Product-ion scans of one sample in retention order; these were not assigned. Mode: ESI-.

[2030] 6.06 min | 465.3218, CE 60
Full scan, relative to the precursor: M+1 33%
strong (>30%): 96.959
medium (5-30%): 60.950 69.033 71.924

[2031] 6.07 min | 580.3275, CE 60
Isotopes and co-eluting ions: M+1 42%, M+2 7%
strong (>30%): 116.049 144.044
medium (5-30%): 61.987 128.040 131.036 134.844 146.060 273.132 380.339

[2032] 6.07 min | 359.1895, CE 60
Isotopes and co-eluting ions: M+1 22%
strong (>30%): 79.956
weak (<5%): 105.996 138.847 257.123 322.244

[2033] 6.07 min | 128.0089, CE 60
strong (>30%): 50.490 66.656 71.197 82.800 83.117 84.777 96.465

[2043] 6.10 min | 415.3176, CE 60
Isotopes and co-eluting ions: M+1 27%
strong (>30%): 92.343
medium (5-30%): 53.393 60.502 73.287 99.132 114.974 126.356 343.293

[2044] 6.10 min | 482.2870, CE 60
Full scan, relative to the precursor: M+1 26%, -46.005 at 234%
strong (>30%): 61.987
medium (5-30%): 78.958

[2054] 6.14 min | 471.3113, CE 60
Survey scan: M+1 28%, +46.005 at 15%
strong (>30%): 83.049 152.990 170.896 170.965 180.149 381.910

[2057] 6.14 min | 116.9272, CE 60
strong (>30%): 99.924
medium (5-30%): 100.925 116.927
weak (<5%): 92.948

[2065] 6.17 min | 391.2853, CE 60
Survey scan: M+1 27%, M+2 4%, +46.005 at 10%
strong (>30%): 69.033 343.265 345.280 391.284
medium (5-30%): 57.033 123.080 265.041 295.703 314.102

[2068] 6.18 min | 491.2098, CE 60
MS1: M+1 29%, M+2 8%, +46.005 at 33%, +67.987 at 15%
strong (>30%): 61.987 92.343
medium (5-30%): 55.117 66.722 68.579 71.362 79.956 88.469 92.542 97.647 108.449 180.930

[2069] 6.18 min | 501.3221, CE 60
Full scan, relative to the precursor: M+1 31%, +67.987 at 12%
strong (>30%): 61.987
medium (5-30%): 71.961 77.889 189.098 397.311

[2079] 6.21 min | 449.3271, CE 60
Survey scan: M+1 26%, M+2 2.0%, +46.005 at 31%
strong (>30%): 92.340
medium (5-30%): 52.179 54.338 56.849 68.104 102.834 104.534 135.059 137.741 264.357

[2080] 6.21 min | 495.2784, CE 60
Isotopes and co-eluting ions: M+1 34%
strong (>30%): 80.964
medium (5-30%): 78.957 79.956 96.959 107.069 425.252 425.848
weak (<5%): 61.987 75.996 191.060 271.067 372.091

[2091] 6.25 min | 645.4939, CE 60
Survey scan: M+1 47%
strong (>30%): 61.987 92.339 92.345 140.313
medium (5-30%): 120.683 146.574 247.481

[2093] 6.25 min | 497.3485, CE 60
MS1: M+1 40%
strong (>30%): 79.956 96.959
medium (5-30%): 95.951 168.947 297.296

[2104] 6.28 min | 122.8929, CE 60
strong (>30%): 92.341
medium (5-30%): 50.147 51.213 51.865 60.598 71.829 73.777 102.664 111.023 114.264

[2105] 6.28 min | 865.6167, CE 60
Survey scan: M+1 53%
strong (>30%): 68.055 83.049 128.930 132.863 183.849 221.038 834.758

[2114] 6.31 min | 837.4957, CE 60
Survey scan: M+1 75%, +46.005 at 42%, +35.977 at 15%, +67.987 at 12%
strong (>30%): 63.946 82.000 245.805 249.849

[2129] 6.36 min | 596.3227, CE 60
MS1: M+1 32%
strong (>30%): 132.044 160.039
medium (5-30%): 61.987 118.028 147.031 162.055 242.974 322.333

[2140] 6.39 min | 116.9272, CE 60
strong (>30%): 99.924
medium (5-30%): 100.924 116.927

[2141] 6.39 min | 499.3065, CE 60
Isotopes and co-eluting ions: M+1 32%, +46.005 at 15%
strong (>30%): 92.343
medium (5-30%): 54.491 56.532 56.878 60.514 64.853 69.659 79.956 96.958 121.768 388.680

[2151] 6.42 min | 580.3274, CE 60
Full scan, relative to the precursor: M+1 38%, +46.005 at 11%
strong (>30%): 116.049 144.044
medium (5-30%): 98.079 131.036 154.897 206.118 356.339
weak (<5%): 55.082 232.828

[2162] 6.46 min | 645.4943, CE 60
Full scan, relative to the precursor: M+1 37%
strong (>30%): 61.987 63.073 78.711 82.860 92.343 112.241 127.636 131.304 146.216 147.879 157.280 166.353 238.410

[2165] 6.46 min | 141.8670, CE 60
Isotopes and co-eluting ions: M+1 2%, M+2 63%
strong (>30%): 53.888 55.484 66.095 67.006 112.202 141.868

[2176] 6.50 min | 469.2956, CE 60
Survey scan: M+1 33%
strong (>30%): 61.987 254.170 341.155 425.455

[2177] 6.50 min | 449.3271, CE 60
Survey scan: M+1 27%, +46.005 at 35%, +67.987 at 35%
strong (>30%): 84.055 91.094 91.948 92.343
medium (5-30%): 55.141 76.675 131.731

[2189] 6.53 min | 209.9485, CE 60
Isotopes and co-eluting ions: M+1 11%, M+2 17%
strong (>30%): 61.987
weak (<5%): 53.292 54.626 55.813 60.911 73.299 78.174 92.343

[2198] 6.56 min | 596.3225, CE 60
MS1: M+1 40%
strong (>30%): 61.994 116.140 118.029 144.044 160.039 178.810 248.208 337.353 370.112 483.839 525.770

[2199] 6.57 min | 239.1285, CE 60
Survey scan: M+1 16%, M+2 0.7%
strong (>30%): 95.049 101.923 139.039
medium (5-30%): 53.002 122.036 153.961 196.838

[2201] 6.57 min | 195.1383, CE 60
strong (>30%): 61.987 103.919
medium (5-30%): 160.841

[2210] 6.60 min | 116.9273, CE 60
strong (>30%): 99.924
medium (5-30%): 100.925 116.927
weak (<5%): 92.341

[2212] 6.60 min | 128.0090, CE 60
strong (>30%): 50.112 57.306 58.816 61.754 68.551 92.344

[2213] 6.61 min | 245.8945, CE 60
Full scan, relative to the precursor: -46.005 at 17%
strong (>30%): 61.987
medium (5-30%): 61.089 88.549 92.344 112.814 165.906
weak (<5%): 102.681

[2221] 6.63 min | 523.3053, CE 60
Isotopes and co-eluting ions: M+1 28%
strong (>30%): 78.958 79.956
medium (5-30%): 95.951 96.958 461.146 510.862 523.307
weak (<5%): 59.003 113.133 115.134 152.994 313.276

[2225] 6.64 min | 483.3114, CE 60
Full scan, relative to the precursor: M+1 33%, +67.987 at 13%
strong (>30%): 61.987 75.073 79.956 81.049 100.862 165.017

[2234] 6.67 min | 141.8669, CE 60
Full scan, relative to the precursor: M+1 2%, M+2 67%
strong (>30%): 92.344 141.866
medium (5-30%): 54.232 57.235 61.626 64.407 67.422 75.175 86.478 92.339 111.495

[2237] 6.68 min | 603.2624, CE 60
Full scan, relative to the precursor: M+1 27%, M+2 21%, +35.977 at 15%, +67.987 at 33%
strong (>30%): 55.990 61.987 91.127 250.011 274.908 376.783

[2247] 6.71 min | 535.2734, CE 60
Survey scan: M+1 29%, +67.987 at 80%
strong (>30%): 79.956 95.951 96.959
medium (5-30%): 80.102 81.936 83.049 116.016 140.010 521.190

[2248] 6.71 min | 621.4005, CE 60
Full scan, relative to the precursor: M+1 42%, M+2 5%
strong (>30%): 61.987 102.049 140.820 308.961 415.787 561.259

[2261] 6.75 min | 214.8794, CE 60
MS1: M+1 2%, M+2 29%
strong (>30%): 61.987 122.893
medium (5-30%): 144.008
weak (<5%): 123.893

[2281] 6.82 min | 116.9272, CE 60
strong (>30%): 99.924
medium (5-30%): 92.342 100.924 116.927

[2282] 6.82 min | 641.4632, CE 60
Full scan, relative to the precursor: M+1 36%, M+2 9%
strong (>30%): 57.279 57.515 92.340 92.345 93.668 196.164 311.525 406.680 590.243

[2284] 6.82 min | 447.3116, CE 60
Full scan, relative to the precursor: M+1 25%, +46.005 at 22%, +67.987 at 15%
strong (>30%): 55.003 82.025 105.083 341.906

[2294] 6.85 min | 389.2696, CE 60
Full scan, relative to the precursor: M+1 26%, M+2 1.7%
strong (>30%): 57.033 69.033 389.269
medium (5-30%): 58.934 90.956 282.983

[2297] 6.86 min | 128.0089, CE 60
strong (>30%): 51.976 78.319 89.043

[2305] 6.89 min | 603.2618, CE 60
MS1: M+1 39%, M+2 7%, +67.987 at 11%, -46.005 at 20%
strong (>30%): 55.359 58.291 74.749 79.956 92.341 98.610 103.763 117.576 165.670 340.429 360.175 452.278

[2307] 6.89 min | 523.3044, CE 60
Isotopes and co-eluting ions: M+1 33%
strong (>30%): 78.958
medium (5-30%): 61.987 79.956 96.959 216.231 312.071

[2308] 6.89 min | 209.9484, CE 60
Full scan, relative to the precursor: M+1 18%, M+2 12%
strong (>30%): 61.987
weak (<5%): 56.307 64.516 67.683 68.455 86.646 117.058 141.693 148.102 153.456 165.618

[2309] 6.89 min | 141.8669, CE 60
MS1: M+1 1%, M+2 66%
strong (>30%): 59.160 60.387 63.239 64.039 64.284 70.512 71.173 95.699 130.278

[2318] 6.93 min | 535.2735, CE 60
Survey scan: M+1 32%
strong (>30%): 79.956 95.951 96.959
medium (5-30%): 83.049 163.005
weak (<5%): 75.092 80.964 132.926 336.715 393.914 505.224 522.114 524.315

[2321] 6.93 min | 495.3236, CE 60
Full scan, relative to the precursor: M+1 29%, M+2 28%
strong (>30%): 61.023 356.343 359.891 424.134

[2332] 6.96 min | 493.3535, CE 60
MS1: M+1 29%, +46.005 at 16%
strong (>30%): 78.957 379.703
medium (5-30%): 142.109 167.990 214.950 249.314 251.252

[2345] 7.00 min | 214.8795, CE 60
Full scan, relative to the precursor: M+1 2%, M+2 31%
strong (>30%): 61.987 122.893
medium (5-30%): 144.008

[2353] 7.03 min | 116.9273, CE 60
strong (>30%): 99.924
medium (5-30%): 100.925 116.927

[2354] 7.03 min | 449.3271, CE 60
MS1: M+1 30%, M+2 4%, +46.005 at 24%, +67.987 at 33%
strong (>30%): 57.033 73.028 78.957 83.028 109.039 137.877 142.866 170.953 249.718 406.914

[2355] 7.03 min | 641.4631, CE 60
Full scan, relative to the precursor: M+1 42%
strong (>30%): 92.341
medium (5-30%): 55.265 73.932 104.183 154.728 168.430 229.719 237.834 557.310

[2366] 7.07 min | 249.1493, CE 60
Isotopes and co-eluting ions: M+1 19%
strong (>30%): 92.343
medium (5-30%): 54.135 77.407 96.155

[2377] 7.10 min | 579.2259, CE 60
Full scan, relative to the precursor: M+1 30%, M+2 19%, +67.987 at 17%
strong (>30%): 116.049 144.044 445.208
medium (5-30%): 50.080 61.987 123.060

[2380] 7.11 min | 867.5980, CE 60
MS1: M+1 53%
strong (>30%): 74.047 159.032 209.917 231.944 291.143 812.231

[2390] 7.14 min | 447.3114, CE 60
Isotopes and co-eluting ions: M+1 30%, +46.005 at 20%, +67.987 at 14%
strong (>30%): 57.033 101.112 131.920 170.144 191.079 224.011 379.081

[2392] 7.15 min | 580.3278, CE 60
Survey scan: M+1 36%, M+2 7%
strong (>30%): 116.049 144.044
medium (5-30%): 131.036 146.060
weak (<5%): 61.987 115.114 306.000 377.889 558.945

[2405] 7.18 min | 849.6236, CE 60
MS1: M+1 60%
strong (>30%): 69.033 83.049 85.000 115.955 123.081 331.958 345.282 353.650 440.916 457.336

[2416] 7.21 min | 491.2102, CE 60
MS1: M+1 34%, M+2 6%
strong (>30%): 99.924 115.919 116.927
medium (5-30%): 61.987 100.932 117.927
weak (<5%): 79.956 100.925

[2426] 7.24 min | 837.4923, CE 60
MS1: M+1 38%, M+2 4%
strong (>30%): 74.952 87.924 103.919
medium (5-30%): 111.854 119.887 123.946 377.721 445.204

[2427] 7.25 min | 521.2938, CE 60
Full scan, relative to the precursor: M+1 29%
strong (>30%): 79.956 96.959
medium (5-30%): 78.957 95.951 151.006 491.248 521.295
weak (<5%): 80.964

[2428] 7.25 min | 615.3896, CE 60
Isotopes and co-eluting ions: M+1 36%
strong (>30%): 57.033
medium (5-30%): 53.900 78.957 118.943 231.288 278.248 314.813 395.032 521.239 601.063

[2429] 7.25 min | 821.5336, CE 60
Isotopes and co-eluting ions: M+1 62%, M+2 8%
strong (>30%): 73.031 94.882 156.894 345.280 443.869 785.350

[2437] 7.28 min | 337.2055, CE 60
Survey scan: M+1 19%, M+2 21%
strong (>30%): 96.959
medium (5-30%): 79.956
weak (<5%): 95.951

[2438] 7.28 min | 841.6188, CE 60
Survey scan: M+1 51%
strong (>30%): 76.045 92.950 201.207 253.818 275.133 403.796 647.848 708.920

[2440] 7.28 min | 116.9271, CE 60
strong (>30%): 99.924
medium (5-30%): 100.924 116.927

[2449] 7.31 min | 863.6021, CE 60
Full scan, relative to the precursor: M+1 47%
strong (>30%): 74.077 150.140 196.133 271.795 705.136

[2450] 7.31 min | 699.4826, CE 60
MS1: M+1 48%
strong (>30%): 59.012 60.999 61.986 102.913 104.913 217.026

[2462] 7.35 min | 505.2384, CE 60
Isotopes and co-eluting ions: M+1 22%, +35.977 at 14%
strong (>30%): 85.104 169.140 329.089 372.691 403.134 431.273

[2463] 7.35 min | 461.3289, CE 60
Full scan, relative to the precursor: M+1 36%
strong (>30%): 54.080 81.087 81.934 96.958 164.821 328.823

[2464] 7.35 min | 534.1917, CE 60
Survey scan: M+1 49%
strong (>30%): 61.987
medium (5-30%): 110.973 117.088 466.410

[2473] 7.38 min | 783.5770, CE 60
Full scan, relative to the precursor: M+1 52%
strong (>30%): 69.033 142.836 152.830 192.182 287.109 560.152

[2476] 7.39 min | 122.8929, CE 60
strong (>30%): 92.341
medium (5-30%): 51.441 51.833 51.840 64.449 69.652 96.162

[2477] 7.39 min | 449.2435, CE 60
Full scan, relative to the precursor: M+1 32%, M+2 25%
strong (>30%): 92.342
medium (5-30%): 60.363 73.526 81.001 135.675 140.506 161.122 191.429 408.086

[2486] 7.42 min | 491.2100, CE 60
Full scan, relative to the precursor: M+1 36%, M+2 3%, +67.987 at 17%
strong (>30%): 61.987 79.956 87.924 99.924 103.919 106.942 238.216

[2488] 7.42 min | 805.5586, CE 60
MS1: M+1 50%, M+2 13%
strong (>30%): 62.950 239.189 521.194 550.890

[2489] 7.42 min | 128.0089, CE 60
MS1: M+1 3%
strong (>30%): 55.492 56.392 59.542 80.136 81.822 115.391 120.099

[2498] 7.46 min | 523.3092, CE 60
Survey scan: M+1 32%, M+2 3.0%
strong (>30%): 79.956 96.959
medium (5-30%): 78.957
weak (<5%): 87.085 91.070 238.236 273.092

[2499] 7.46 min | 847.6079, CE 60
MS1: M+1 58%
strong (>30%): 83.049 187.205 253.097 401.079 423.183

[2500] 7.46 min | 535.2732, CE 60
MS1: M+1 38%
strong (>30%): 79.956 96.959
medium (5-30%): 61.987 80.964 95.951 145.062 212.272 360.680
weak (<5%): 135.916

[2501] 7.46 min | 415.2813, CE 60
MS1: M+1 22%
strong (>30%): 87.055 99.055
medium (5-30%): 58.028 72.044 74.023 96.858 115.050 331.019 361.102 398.733

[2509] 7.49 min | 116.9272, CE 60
strong (>30%): 99.924
medium (5-30%): 100.924 116.927

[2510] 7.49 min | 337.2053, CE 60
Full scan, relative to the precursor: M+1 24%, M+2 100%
strong (>30%): 96.959
medium (5-30%): 79.956 95.951
weak (<5%): 50.066 61.987 70.032 117.086 235.935

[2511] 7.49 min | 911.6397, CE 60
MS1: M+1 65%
strong (>30%): 75.923 76.908 186.202 188.921 219.220 233.235 235.177 237.864 521.227 572.574 579.532 660.091

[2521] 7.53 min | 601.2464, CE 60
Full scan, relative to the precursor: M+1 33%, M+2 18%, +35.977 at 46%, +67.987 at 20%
strong (>30%): 55.077 61.987 66.998 73.878 173.828 178.194 361.826 429.267

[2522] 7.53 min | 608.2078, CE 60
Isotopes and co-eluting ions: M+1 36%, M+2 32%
strong (>30%): 61.987 103.919
medium (5-30%): 166.977 233.062 303.691 359.757 459.924

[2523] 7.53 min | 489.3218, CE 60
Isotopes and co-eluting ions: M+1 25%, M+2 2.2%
strong (>30%): 56.972 73.891 92.997 171.089 202.171 210.939 217.229 279.136 429.356 440.245 449.044

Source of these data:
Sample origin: Rattus norvegicus
Mass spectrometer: Thermo Q Exactive Orbitrap
Health: CCl4-induced liver fibrosis
Material: feces
Dose: 0.07875 g/kg body weight
Treatment: Rhododendron molle extract
Time: 2 weeks
Sample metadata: concentration: 0.07875g/kg (body weight)
Data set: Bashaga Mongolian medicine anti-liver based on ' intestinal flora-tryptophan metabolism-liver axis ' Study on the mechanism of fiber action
